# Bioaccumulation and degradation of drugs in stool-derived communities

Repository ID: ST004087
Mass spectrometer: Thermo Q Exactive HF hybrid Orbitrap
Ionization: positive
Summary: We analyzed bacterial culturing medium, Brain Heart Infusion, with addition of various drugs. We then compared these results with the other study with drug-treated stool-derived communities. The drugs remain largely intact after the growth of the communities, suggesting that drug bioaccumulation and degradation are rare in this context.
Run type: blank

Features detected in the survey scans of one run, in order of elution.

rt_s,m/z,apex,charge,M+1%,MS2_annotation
24,334.1862,2.1e7,1,17,C15H28NO7+
24,318.1913,1.8e7,1,18,C15H28NO6+
24,306.1912,7.1e6,-,-,C14H28NO6+
24,374.2174,4.4e6,1,18,
24,369.2460,2.5e6,-,-,
24,359.3157,1.9e6,-,-,
24,172.9564,1.5e6,-,-,
24,478.3017,1.1e6,-,-,
24,402.2120,1.1e6,-,-,
24,490.3016,9.8e5,-,-,
24,374.1807,7.9e5,-,-,
24,446.3479,7.2e5,-,-,
24,246.1701,8.9e6,1,11,
24,390.3216,8.1e6,-,-,
24,355.2844,5.2e6,-,-,
24,331.2844,4.8e6,-,-,
24,185.1173,2.7e6,-,-,
24,301.1646,2.6e6,-,-,
24,193.1224,2.5e6,-,-,
24,348.3110,1.4e6,-,-,
24,313.2738,1.3e6,-,-,
24,299.2216,1.0e6,-,-,
24,406.2801,8.8e5,-,-,
24,330.1546,7.4e5,-,-,
24,83.0859,6.5e5,-,-,
24,234.1700,5.2e5,-,-,
25,274.1650,1.8e7,1,12,C13H24NO5+
25,392.2280,1.4e7,1,22,C18H34NO8+
25,260.1494,1.3e7,1,14,C12H22NO5+
25,380.2281,1.2e7,1,20,C17H34NO8+
25,262.1650,9.6e6,1,12,C12H24NO5+
25,362.2902,7.7e6,-,-,
25,272.1494,7.0e6,-,-,
25,364.2330,6.8e6,1,21,
25,401.2404,6.4e6,-,-,
25,327.2530,6.1e6,-,-,
25,99.0808,5.5e6,-,-,
25,199.1127,4.7e6,-,-,
25,332.1704,4.7e6,-,-,
25,396.2231,4.5e6,1,26,
25,229.1435,4.3e6,-,-,
25,341.1960,3.6e6,-,-,
25,127.0755,3.6e6,-,-,
25,362.2539,2.2e6,-,-,
25,258.1338,2.2e6,-,-,
25,285.2060,2.0e6,-,-,
25,299.1854,1.9e6,-,-,
25,288.1443,1.7e6,-,-,
25,262.1287,1.6e6,-,-,
25,506.2964,1.5e6,-,-,
25,327.2168,1.5e6,-,-,
25,314.1597,1.4e6,-,-,
25,446.2385,1.2e6,-,-,
25,292.2119,1.2e6,-,-,
25,404.3010,1.2e6,-,-,
25,267.1956,1.1e6,-,-,
25,504.2806,9.9e5,-,-,
25,133.1013,8.7e5,-,-,
25,383.2068,8.5e5,-,-,
25,147.1169,8.3e5,-,-,
25,175.1119,8.1e5,-,-,
25,371.2429,7.1e5,-,-,
25,520.3118,6.9e5,-,-,
25,221.1172,6.1e5,-,-,
25,136.0217,5.4e5,-,-,C7H6NS+
25,432.2384,2.9e7,1,29,
25,415.2116,1.6e7,1,29,
25,320.2068,1.2e7,1,16,
25,99.0444,1.1e7,-,-,
25,376.2331,9.2e6,1,20,C18H34NO7+
25,113.0600,8.9e6,1,6,
25,408.2230,8.2e6,1,19,C18H34NO9+
25,332.2068,6.0e6,1,15,
25,157.0860,4.7e6,-,-,
25,390.2124,4.5e6,1,19,
25,109.0651,4.5e6,-,-,
25,225.1122,4.1e6,-,-,
25,450.2702,4.1e6,1,25,
25,454.2652,3.9e6,1,28,
25,438.2701,3.8e6,1,25,
25,346.1859,3.7e6,-,-,
25,151.0754,3.7e6,-,-,
25,149.1173,3.7e6,-,-,
25,406.2437,3.6e6,-,-,
25,257.1384,3.5e6,-,-,
25,311.1853,3.4e6,-,-,
25,285.1697,3.4e6,-,-,
25,243.1591,3.3e6,-,-,
25,119.0857,3.3e6,-,-,
25,197.1173,3.2e6,-,-,
25,448.2544,3.2e6,1,24,
25,269.1748,3.1e6,-,-,
25,308.2067,3.1e6,-,-,
25,269.1385,3.0e6,-,-,
25,73.0653,2.9e6,-,-,
25,253.1435,2.7e6,-,-,
25,209.1173,2.6e6,-,-,
25,434.2749,2.6e6,-,-,
25,267.1590,2.4e6,-,-,
25,457.2787,2.4e6,-,-,
25,378.2489,2.4e6,-,-,
25,394.2074,2.3e6,-,-,
25,260.1857,2.2e6,-,-,
25,390.2487,2.2e6,-,-,
25,297.1697,2.1e6,-,-,
25,406.2074,2.1e6,-,-,
25,299.1490,2.1e6,-,-,
25,329.1961,2.1e6,-,-,
25,464.2496,2.0e6,-,-,
25,313.1645,2.0e6,-,-,
25,195.1016,1.9e6,-,-,
25,327.1802,1.8e6,-,-,
25,204.1232,1.8e6,-,-,
25,225.1485,1.8e6,-,-,
25,422.2751,1.7e6,-,-,
25,359.2066,1.7e6,-,-,
25,450.2338,1.7e6,-,-,
25,113.0963,1.6e6,-,-,
25,462.2703,1.6e6,-,-,
25,211.0966,1.6e6,-,-,
25,281.1383,1.6e6,-,-,
25,343.2117,1.5e6,-,-,
25,234.1336,1.5e6,-,-,
25,167.0703,1.4e6,-,-,
25,281.1747,1.4e6,-,-,
25,85.0652,1.4e6,-,-,
25,478.2650,1.4e6,-,-,
25,355.2115,1.3e6,-,-,
25,95.0495,1.3e6,-,-,
25,399.2384,1.3e6,-,-,
25,522.2915,1.3e6,-,-,
25,287.1853,1.3e6,-,-,
25,153.1274,1.3e6,-,-,
25,508.2761,1.3e6,-,-,
25,357.2272,1.2e6,-,-,
25,388.1965,1.2e6,-,-,
25,197.1537,1.2e6,-,-,
25,143.1067,1.2e6,-,-,
25,510.2916,1.2e6,-,-,
25,322.2224,1.2e6,-,-,
25,462.2335,1.1e6,-,-,
25,179.1431,1.1e6,-,-,
25,371.2067,1.0e6,-,-,
25,265.1434,1.0e6,-,-,
25,343.1752,1.0e6,-,-,
25,317.1595,9.8e5,-,-,
25,476.2494,9.7e5,-,-,
25,564.3382,9.5e5,-,-,
25,403.2330,9.5e5,-,-,
25,71.0496,9.4e5,-,-,
25,325.1645,9.4e5,-,-,
25,81.0703,9.3e5,-,-,
25,566.3172,9.1e5,-,-,
25,157.1224,9.1e5,-,-,
25,295.1538,8.9e5,-,-,
25,520.2756,8.7e5,-,-,
25,375.2013,8.5e5,-,-,
25,235.1327,8.5e5,-,-,
25,401.2172,8.2e5,-,-,
25,237.1121,8.1e5,-,-,
25,315.1439,7.8e5,-,-,
25,138.0995,7.8e5,-,-,
25,264.1444,7.8e5,-,-,
25,153.0547,7.8e5,-,-,
25,112.0840,7.7e5,-,-,
25,207.1016,7.3e5,-,-,
25,367.2482,7.2e5,-,-,
25,311.1488,7.1e5,-,-,
25,580.3327,6.9e5,-,-,
25,326.2050,6.8e5,-,-,
25,418.2077,6.8e5,-,-,
25,448.2910,6.7e5,-,-,
25,177.0910,6.0e5,-,-,
25,413.2167,5.7e5,-,-,
25,123.0806,3.0e7,1,7,C8H11O+
25,97.0651,2.4e7,1,8,C6H9O+
25,278.1599,2.0e7,-,-,C12H24NO6+
25,461.2947,2.0e7,1,23,
25,169.0860,1.5e7,1,11,C9H13O3+
25,115.0756,1.4e7,1,7,C6H11O2+
25,139.0754,1.4e7,1,7,C8H11O2+
25,183.1016,1.1e7,1,11,
25,141.0910,9.1e6,-,-,
25,95.0859,8.9e6,1,7,C7H11+
25,101.0600,8.0e6,-,-,
25,348.2018,7.4e6,1,16,C16H30NO7+
25,292.1755,7.2e6,1,15,
25,276.1443,7.0e6,1,13,
25,227.1278,6.8e6,1,13,
25,155.1067,5.9e6,-,-,
25,125.0599,5.3e6,-,-,
25,255.1228,4.8e6,-,-,
25,410.2388,4.8e6,1,23,
25,181.1223,4.7e6,-,-,
25,320.1705,4.6e6,1,16,
25,139.1118,4.2e6,-,-,
25,241.1434,4.0e6,-,-,
25,131.0704,3.9e6,-,-,
25,201.1122,3.9e6,-,-,
25,215.1279,3.8e6,-,-,
25,350.1812,3.8e6,-,-,
25,364.1967,3.7e6,1,23,
25,276.1806,3.7e6,-,-,
25,245.1384,3.7e6,-,-,
25,394.2441,3.6e6,1,25,
25,289.1646,3.4e6,-,-,
25,243.1228,3.3e6,-,-,
25,218.1387,3.2e6,-,-,
25,466.2652,3.1e6,1,27,
25,165.0911,3.1e6,-,-,
25,422.2386,2.9e6,1,28,
25,231.0933,2.7e6,-,-,
25,404.2278,2.7e6,-,-,
25,315.1802,2.6e6,-,-,
25,362.1809,2.4e6,-,-,
25,420.2229,2.3e6,-,-,
25,422.3476,2.2e6,-,-,
25,287.1490,2.2e6,-,-,
25,280.1754,2.1e6,-,-,
25,223.1329,2.1e6,-,-,
25,93.0702,2.0e6,-,-,
25,129.0911,2.0e6,-,-,
25,308.1704,2.0e6,-,-,
25,111.0443,1.9e6,-,-,
25,231.1229,1.9e6,-,-,
25,105.0701,1.9e6,-,-,
25,143.0703,1.8e6,-,-,
25,187.0965,1.7e6,-,-,
25,357.1909,1.7e6,-,-,
25,294.1912,1.7e6,-,-,
25,482.2603,1.6e6,-,-,
25,185.0809,1.6e6,-,-,
25,259.1541,1.6e6,-,-,
25,181.0860,1.5e6,-,-,
25,345.1910,1.4e6,-,-,
25,301.2009,1.4e6,-,-,
25,133.0649,1.4e6,-,-,
25,373.2223,1.4e6,-,-,
25,273.1334,1.3e6,-,-,
25,329.1588,1.3e6,-,-,
25,251.1277,1.3e6,-,-,
25,294.1546,1.3e6,-,-,
25,85.0288,1.1e6,-,-,
25,241.1070,1.1e6,-,-,
25,348.1655,1.1e6,-,-,
25,480.2806,1.1e6,-,-,
25,259.1176,1.1e6,-,-,
25,508.3123,1.1e6,-,-,
25,382.2073,1.1e6,-,-,
25,163.1118,1.1e6,-,-,
25,285.1334,1.0e6,-,-,
25,83.0495,1.0e6,-,-,
25,424.2181,1.0e6,-,-,
25,464.2854,1.0e6,-,-,
25,338.1809,1.0e6,-,-,
25,512.3070,1.0e6,-,-,
25,303.1802,9.8e5,-,-,
25,524.3070,9.4e5,-,-,
25,417.2481,9.3e5,-,-,
25,373.1861,8.9e5,-,-,
25,450.3791,8.6e5,-,-,
25,110.0203,8.3e5,-,-,
25,436.2183,8.1e5,-,-,
25,441.2487,8.0e5,-,-,
25,339.1803,7.4e5,-,-,
25,396.2596,7.2e5,-,-,
25,387.2018,7.2e5,-,-,
25,137.0598,7.2e5,-,-,
25,496.2763,7.1e5,-,-,
25,191.1067,7.0e5,-,-,
25,317.1959,6.7e5,-,-,
25,122.1047,6.6e5,-,-,
25,536.3068,6.1e5,-,-,
26,336.2018,2.2e7,1,16,C15H30NO7+
26,290.1599,2.1e7,1,13,
26,102.1280,1.3e7,-,-,C6H16N+
26,324.2018,1.2e7,-,-,
26,352.1966,5.8e6,1,19,C15H30NO8+
26,350.2174,4.6e6,1,17,
26,382.2437,3.6e6,1,29,C17H36NO8+
26,116.1436,3.5e6,-,-,
26,135.1016,3.3e6,-,-,
26,84.0812,3.2e6,-,-,
26,338.2175,3.1e6,1,33,
26,398.2387,3.0e6,-,-,
26,366.2124,2.6e6,-,-,
26,340.1967,2.4e6,-,-,
26,306.1548,2.3e6,-,-,
26,331.1752,1.6e6,-,-,
26,456.2811,1.5e6,-,-,
26,264.1805,1.4e6,-,-,
26,424.2544,1.4e6,-,-,
26,426.2335,1.3e6,-,-,
26,199.0965,1.3e6,-,-,
26,468.2812,1.2e6,-,-,
26,291.1800,1.1e6,-,-,
26,438.2340,1.0e6,-,-,
26,217.1072,9.1e5,-,-,
26,528.3017,8.6e5,-,-,
26,414.2338,8.4e5,-,-,
26,440.2495,7.8e5,-,-,
26,496.3118,7.8e5,-,-,
26,220.1543,7.3e5,-,-,
26,205.1222,6.6e5,-,-,
26,113.9639,6.0e5,-,-,
26,60.0450,7.1e6,-,-,
26,88.1125,5.5e6,-,-,
26,166.0977,2.0e6,-,-,
26,472.2755,6.6e5,-,-,
27,188.0931,4.1e6,1,9,
27,108.0811,3.9e6,-,-,C7H10N+
28,124.0871,7.7e6,-,-,C6H10N3+
28,122.0966,4.4e6,1,7,C8H12N+
28,200.9958,6.7e5,-,-,
28,248.1131,6.2e5,-,-,
29,226.0163,6.1e5,-,-,
30,100.0760,1.5e6,-,-,
31,248.1494,1.3e6,-,-,C11H22NO5+
31,292.1393,5.5e5,-,-,
31,110.0203,5.2e5,-,-,
32,227.0915,5.8e5,-,-,
32,234.1337,2.8e6,1,10,C10H20NO5+
33,195.1228,6.9e5,-,-,
33,190.1187,7.1e5,-,-,
34,257.1432,1.0e7,-,-,C11H21N4OS+
34,333.1921,7.5e5,-,-,
34,259.1389,4.8e5,-,-,
35,79.0217,8.7e6,-,-,
36,79.0217,1.0e7,1,2,
36,124.0871,7.7e6,-,-,C6H10N3+
36,136.1122,6.9e5,-,-,C9H14N+
37,258.1469,1.1e6,-,-,
38,61.0402,3.2e6,-,-,
38,203.0914,5.7e5,-,-,
39,60.0449,4.3e6,-,-,
40,88.1125,3.8e6,-,-,
40,138.0914,1.4e6,1,11,C8H12NO+
40,124.0871,7.8e6,-,-,C6H10N3+
40,61.0402,3.3e6,-,-,
40,264.1443,1.2e6,1,10,C11H22NO6+
41,537.5358,5.1e5,-,-,
43,172.9564,5.4e5,-,-,
43,122.0966,3.0e7,1,9,C8H12N+
44,125.0711,4.1e6,1,2,C6H9N2O+
46,84.0812,7.7e5,-,-,
48,61.0403,3.8e6,-,-,
49,124.0871,8.9e6,-,-,
49,88.1125,5.0e6,-,-,
49,122.0966,9.4e6,-,-,
49,61.0402,4.1e6,-,-,
49,146.9804,7.2e5,-,-,
49,60.0450,4.1e6,-,-,
53,124.0871,8.7e6,-,-,C6H10N3+
53,125.0711,3.8e6,-,-,C6H9N2O+
53,130.1592,5.1e5,1,8,C8H20N+
54,110.0651,3.2e6,-,-,
54,88.1125,4.9e6,-,-,
54,107.0706,7.7e5,-,-,
55,122.0966,1.9e6,-,-,C8H12N+
56,423.1059,1.3e6,1,24,
57,185.0970,1.3e7,1,9,
57,110.0652,7.0e6,1,7,
57,123.0967,1.1e6,1,8,
57,61.0402,9.2e6,1,2,
57,107.0706,7.0e5,-,-,
59,122.0966,1.6e6,-,-,C8H12N+
61,338.3419,7.9e5,1,29,C22H44NO+
63,60.0450,3.7e6,-,-,
64,114.0916,2.1e6,-,-,C6H12NO+
64,107.0706,7.6e5,-,-,
66,88.1125,5.2e6,-,-,
67,128.1071,5.5e5,1,7,C7H14NO+
68,61.0402,3.9e6,-,-,
68,60.0449,3.7e6,-,-,
68,158.1540,6.8e5,-,-,
70,124.0871,9.9e6,-,-,C6H10N3+
70,122.0967,1.3e6,-,-,C8H12N+
71,122.0965,1.4e6,-,-,C8H12N+
72,124.0871,1.0e7,1,7,C6H10N3+
72,107.0705,7.4e5,-,-,
73,138.0914,2.2e6,1,9,C8H12NO+
75,88.1125,6.0e6,1,6,
75,61.0402,3.6e6,-,-,
76,125.0711,3.2e6,-,-,C6H9N2O+
76,122.0966,1.4e6,-,-,C8H12N+
77,100.0760,1.4e6,-,-,
77,60.0450,3.3e6,-,-,
77,107.0706,8.0e5,-,-,
78,83.0608,5.2e5,-,-,
79,124.0871,9.9e6,-,-,C6H10N3+
80,125.0711,3.3e6,-,-,C6H9N2O+
80,122.0966,1.4e6,-,-,C8H12N+
82,125.0711,3.3e6,-,-,C6H9N2O+
83,170.1540,5.8e5,1,13,C10H20NO+
84,107.0705,6.7e5,-,-,
86,124.0871,1.0e7,-,-,C6H10N3+
86,61.0402,3.7e6,-,-,
86,207.1241,1.0e6,-,-,C10H15N4O+
86,122.0966,1.5e6,-,-,C8H12N+
86,384.3474,8.8e5,-,-,C23H46NO3+
